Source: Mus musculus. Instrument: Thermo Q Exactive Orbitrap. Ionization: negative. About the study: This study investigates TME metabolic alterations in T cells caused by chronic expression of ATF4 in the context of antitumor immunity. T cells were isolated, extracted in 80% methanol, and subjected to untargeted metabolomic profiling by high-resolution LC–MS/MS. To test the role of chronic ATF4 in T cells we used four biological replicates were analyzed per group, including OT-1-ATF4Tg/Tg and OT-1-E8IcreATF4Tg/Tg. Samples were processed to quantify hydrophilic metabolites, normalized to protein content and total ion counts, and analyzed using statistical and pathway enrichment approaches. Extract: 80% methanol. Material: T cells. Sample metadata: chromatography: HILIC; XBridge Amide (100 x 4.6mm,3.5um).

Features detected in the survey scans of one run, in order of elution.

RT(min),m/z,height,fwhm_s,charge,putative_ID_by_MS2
3.18,641.4075,6.4e5,7,-,
3.18,488.2375,5.8e5,8,1,
3.18,116.9071,5.4e5,7,-,
3.18,248.9605,5.1e5,5,-,
3.20,89.0247,2.1e7,29,-,
3.20,227.2017,1.3e7,7,1,
3.20,445.1869,1.2e7,7,1,
3.20,165.0557,2.8e6,8,1,
3.20,297.2436,2.7e6,8,1,
3.20,421.1426,7.8e5,7,-,
3.20,428.1719,6.5e5,7,-,
3.20,421.1557,5.5e5,7,1,
3.20,160.8969,5.3e5,8,-,
3.20,371.0599,5.1e5,7,-,
3.23,126.9051,3.0e6,10,-,
3.23,213.1861,1.8e6,7,1,
3.23,225.1861,1.1e6,8,1,
3.23,350.2087,9.4e5,7,-,
3.26,138.0197,2.2e6,8,1,
3.26,372.2296,6.1e5,7,-,
3.29,199.1704,3.5e6,7,1,
3.32,269.2121,2.1e6,8,1,
3.32,461.1817,1.9e6,7,1,
3.32,299.2592,1.6e6,10,1,
3.32,249.1496,9.9e5,7,-,
3.34,102.0196,6.4e5,7,-,
3.34,318.1461,5.2e5,7,-,
3.37,121.0295,2.3e6,17,-,
3.37,185.1547,7.0e5,8,-,
3.40,269.1394,2.0e6,9,1,
3.40,417.1558,6.9e5,17,1,
3.43,137.0244,7.6e6,9,1,
3.43,119.0350,4.6e6,31,-,
3.43,171.1391,2.0e6,9,1,
3.43,271.2278,1.2e6,10,1,
3.43,61.0179,9.2e5,64,-,
3.46,447.1345,8.0e6,7,1,
3.46,231.1349,1.1e6,7,-,
3.52,477.1766,1.0e6,17,1,
3.52,758.5845,8.5e5,7,1,
3.55,157.1234,3.0e6,7,1,
3.55,248.0799,2.6e6,9,2,
3.55,497.1671,6.4e5,9,1,
3.63,213.1496,6.3e5,8,1,
3.66,263.1288,2.9e6,7,1,
3.69,143.1077,7.8e5,8,1,
3.71,816.5804,8.0e5,8,1,
3.71,844.6138,6.0e5,8,1,
3.74,253.1445,4.8e6,7,1,
3.74,818.5959,1.6e6,8,1,
3.74,790.5670,1.3e6,8,1,
3.74,61.9882,8.3e5,5,-,
3.74,722.5163,7.6e5,8,1,
3.77,353.0491,1.0e6,8,1,
3.77,102.0196,7.5e5,68,-,
3.77,163.0765,5.7e5,12,1,
3.77,110.9757,5.6e5,7,-,
3.77,766.5455,5.6e5,7,1,
3.77,792.5824,5.5e5,7,1,
3.80,65.0144,1.2e6,54,-,
3.82,129.0558,1.9e7,13,1,
3.82,249.1131,1.1e7,10,1,
3.82,61.9882,4.8e6,7,-,
3.85,165.0557,7.3e6,10,1,
3.85,135.0452,6.7e6,13,1,
3.85,357.1557,1.5e6,7,-,
3.85,307.1121,1.1e6,5,1,
3.85,297.1344,8.7e5,7,-,
3.85,171.1027,8.5e5,27,1,
3.85,554.3476,7.5e5,5,1,
3.85,242.1761,7.1e5,5,1,
3.85,370.1080,5.9e5,5,1,
3.88,130.0873,3.4e7,13,-,
4.02,130.0873,3.9e7,37,1,
4.02,116.0717,1.2e7,164,-,C5H10NO2-
4.05,114.0560,5.7e5,103,-,
4.10,88.0406,9.2e5,32,-,C3H6NO2-
4.10,121.0340,7.1e5,44,1,
4.10,219.0064,6.8e5,58,-,
4.13,60.0171,2.0e6,8,-,
4.16,61.9882,1.7e6,7,-,
4.19,121.0294,9.1e7,37,1,
4.19,89.0246,2.7e7,17,-,
4.19,203.0325,5.7e5,46,-,
4.22,77.0398,9.5e5,36,1,
4.27,90.0278,9.0e5,216,-,
4.27,146.9659,7.0e5,24,-,
4.30,131.0906,2.3e6,22,-,
4.30,121.0331,6.1e5,46,-,
4.30,129.0194,5.5e5,12,-,
4.33,197.8078,9.1e5,15,-,
4.33,195.8108,7.1e5,15,-,
4.42,88.0406,9.8e5,14,1,
4.44,65.0144,9.5e5,7,-,
4.47,89.0246,2.5e7,21,-,
4.53,131.0908,1.9e6,9,-,
4.53,121.0251,5.2e5,31,-,
4.56,60.0172,1.9e6,9,-,
4.61,130.0873,3.2e7,10,-,
4.61,129.0557,4.1e6,10,-,
